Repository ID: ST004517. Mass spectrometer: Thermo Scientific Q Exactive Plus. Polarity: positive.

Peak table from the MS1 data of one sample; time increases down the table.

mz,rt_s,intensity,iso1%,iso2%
474.5571,610,8.7e5,-,-
615.7129,612,3.1e6,95,-
459.2369,612,1.4e6,-,-
463.6153,612,1.0e6,71,-
686.4055,612,8.6e5,65,-
494.2744,612,6.4e5,30,-
610.0376,612,1.2e6,78,-
604.3621,612,1.1e6,90,-
466.2934,612,9.3e5,49,-
466.5443,612,9.0e5,-,-
598.6869,612,8.6e5,84,-
422.2898,612,5.0e5,-,-
466.7566,613,2.8e6,45,-
472.2928,613,2.2e6,-,-
472.0417,613,2.1e6,51,-
634.7284,613,2.0e6,91,-
468.0359,613,2.0e6,-,-
480.5549,613,2.0e6,52,-
467.7850,613,2.0e6,-,-
629.0528,613,2.0e6,97,-
476.2985,613,1.9e6,53,-
480.8056,613,1.9e6,-,-
476.5492,613,1.9e6,-,-
482.6308,613,1.8e6,65,-
431.2438,613,1.7e6,40,-
458.2433,613,1.6e6,46,-
623.3775,613,1.5e6,101,-
723.4421,613,1.2e6,70,-
476.9553,613,1.2e6,54,-
471.2800,613,1.0e6,63,-
485.5637,613,1.0e6,-,-
422.7304,613,7.4e5,49,-
932.5054,613,6.6e5,40,-
414.2172,613,5.2e5,45,-
305.1860,614,3.4e6,19,-
180.1019,614,1.9e6,11,-
605.6966,614,1.1e6,89,-
376.2329,614,6.1e5,-,-
607.3123,614,5.9e5,38,-
624.7128,615,1.0e6,82,-
